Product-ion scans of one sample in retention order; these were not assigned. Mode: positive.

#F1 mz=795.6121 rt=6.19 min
      mass          I
---------------------
  105.0676         73
  134.1056         60
  149.0908         59
  157.1014         81
  184.0691         77
  207.1180         62
  221.1630         62
  237.1296         88
  249.1485        100
  274.1917         60
  286.9904         64
  293.1320         73
  295.1817         77
  297.1220         69
  347.2661         69
  413.2692         77
  467.2606         75
  475.3594         64
  480.5109         62
  485.3616         80
  657.4783         60
  695.4476         62
  730.4730         70
  753.9246         60
  779.4946         60
  792.5001         97
  793.4099         67
  793.4818         91

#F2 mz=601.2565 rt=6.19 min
      mass          I
---------------------
  105.0340          7
  107.0931          4
  123.0479          4
  149.0566          4
  149.0941          4
  149.1294          4
  153.0933          4
  163.0746          4
  165.0863          3
  171.1191          4
  197.1392          3
  209.9267          4
  233.0786        100
  234.0836         10
  243.1051          3
  251.0210          3
  262.1421          4
  276.1277          3
  367.1250          3
  381.0943         72
  382.0945         17
  387.2495          5
  457.0091          4
  479.1644         31
  480.1736          7
  481.1663          5
  587.9291          3
  598.3567          4

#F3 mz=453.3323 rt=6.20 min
      mass          I
---------------------
   95.0842         41
  102.0684         45
  137.1321         43
  147.0805         44
  149.1343         42
  160.1064         50
  166.0868         61
  173.1411         48
  177.1182         48
  179.0758         41
  193.1557         70
  210.1486         49
  221.1391         43
  227.1468         42
  236.1627         47
  251.2322         41
  279.1761         48
  283.1406         40
  313.7566         52
  333.1998         41
  371.3179         45
  379.2729         52
  404.7870         47
  409.3084         51
  433.2606         59
  450.2879         49
  451.2961        100
  451.3285         60

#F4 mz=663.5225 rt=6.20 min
      mass          I
---------------------
  100.0991         31
  107.0931         46
  109.0993         48
  129.0758         28
  147.0797         48
  173.1419         28
  179.1157         37
  184.0735        100
  187.1082         30
  191.0061         31
  193.1197         50
  203.1170         28
  214.1252         30
  220.0965         30
  234.1866         34
  277.2283         32
  293.2086         30
  326.2813         31
  331.2292         41
  338.2132         30
  363.2068         29
  365.1359         73
  366.1384         34
  619.4088         38
  627.0308         28
  660.3629         36
  661.1814         31
  661.4094         91

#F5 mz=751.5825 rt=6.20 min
      mass          I
---------------------
   98.9841         21
  105.0328         21
  129.0758         29
  135.0929         21
  149.0930         24
  161.1385         22
  173.1306         21
  227.1297         52
  309.1717         21
  319.7945         22
  349.1879         28
  351.2046         29
  379.2103         27
  381.1845         25
  400.8279         23
  406.2686         29
  409.3044         22
  437.2043         32
  565.3628         23
  576.3281         21
  623.3577         23
  661.9057         26
  712.3661         22
  733.4365         27
  745.4028         21
  747.4632         50
  748.4681         42
  749.4444        100

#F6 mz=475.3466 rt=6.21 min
      mass          I
---------------------
  121.0663         17
  127.9261         17
  151.1445         18
  161.0968         20
  176.1579         20
  177.1094         23
  185.1349         17
  193.1176         17
  220.9381         17
  259.1752         19
  271.1311         17
  280.1804         18
  290.1749         19
  290.2042         20
  293.1520         18
  293.2201         17
  333.1995         23
  353.2671         20
  381.2195         19
  391.2119         19
  395.6888         17
  417.2155         18
  426.2649         21
  437.4013         18
  447.2419         24
  458.3510         17
  473.2889         36
  473.3433        100

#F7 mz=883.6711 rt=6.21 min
      mass          I
---------------------
  125.1012         67
  172.1143         71
  174.0581         69
  185.1159         71
  193.1309         73
  229.1683         65
  237.1263         71
  253.1933         66
  273.1617        100
  283.0201         72
  287.1330         65
  383.1788         64
  393.2780         64
  401.2261         72
  441.2400         79
  445.3137         66
  469.1834         64
  471.2446         78
  485.3040         91
  623.5053         87
  663.4465         83
  756.8258         65
  773.5092         84
  840.9363         66
  880.5372         79
  881.4913         80
  881.5879         76
  882.0410         80

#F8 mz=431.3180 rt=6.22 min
      mass          I
---------------------
  102.0685         27
  112.0467         25
  119.0878         24
  123.0833         27
  133.1034         25
  145.0993         23
  149.1319         39
  166.0869         23
  173.1419         26
  175.1065         26
  196.1271         24
  206.0752         24
  223.2824         29
  225.1652         24
  239.2717         24
  252.1945         27
  272.2067         23
  293.1704         28
  301.2217         23
  311.2886         36
  333.1855         25
  349.1769         24
  381.1575         30
  393.3420         24
  411.3619         26
  413.3053         24
  429.3168        100
  429.3717         60

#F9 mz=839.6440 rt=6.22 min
      mass          I
---------------------
  123.1174         48
  157.0963         52
  165.0966         44
  167.0724         44
  171.1011         56
  207.1385         44
  234.1289         53
  251.1202         43
  255.0955         62
  256.8995         48
  271.1836         48
  325.1582         43
  413.2339         51
  414.6931         44
  426.1953         46
  452.1929         44
  455.2491         51
  475.3200         45
  542.3268         71
  612.3884         43
  639.3636         48
  662.1107         44
  685.4236         44
  708.4973         66
  836.5126         64
  837.4800         68
  837.5504        100
  838.1342         52

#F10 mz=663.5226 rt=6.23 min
      mass          I
---------------------
   63.0960         40
  109.1071         39
  111.0442         42
  124.0847         39
  143.0846         45
  166.0894         38
  173.1307         63
  184.0765         60
  185.1404         39
  192.1071         39
  195.1119         43
  211.1068         39
  285.1083         38
  291.1558         47
  345.2012         49
  364.1492         44
  367.2157         52
  389.2586         47
  391.2160         39
  465.3751         44
  489.3097         42
  495.2906         39
  552.3228         40
  577.3483         43
  597.9527         41
  660.4071         40
  661.4255        100
  661.5168         54

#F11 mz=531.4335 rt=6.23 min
      mass          I
---------------------
   94.9602         20
  109.1027         21
  121.0948         22
  161.1347         23
  189.1681         23
  191.1070         20
  233.1158         20
  233.2382         22
  234.0772         20
  249.0810         22
  261.1035         49
  271.2655         20
  291.2061         23
  310.1743         24
  331.1776         32
  347.2250         21
  363.2011         27
  373.2058         21
  406.2167         24
  415.2710         38
  417.2713         29
  429.2868         24
  450.2962         22
  495.3728         23
  497.3257         21
  511.3304         20
  529.3630        100
  529.8390         21

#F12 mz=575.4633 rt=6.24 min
      mass          I
---------------------
  105.0330         31
  109.1065         32
  136.0864         35
  141.0677         31
  149.0605         33
  155.0717         31
  161.0642         32
  168.0791         31
  193.1220         78
  208.1301         31
  209.1354         37
  256.1100         33
  261.1478         52
  265.1369         52
  277.1269         34
  307.1814         35
  308.2479         38
  317.1809         46
  319.2582         34
  339.2444         65
  385.2726         32
  389.2798         36
  393.2244         39
  405.2300         38
  513.3137         32
  573.3333         66
  573.3844        100
  573.4017         97

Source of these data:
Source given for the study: LapTop
Instrument: maXis
Study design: 47 runs from 96-well plate positions, measured on a maXis instrument.
Study: LapTop v2
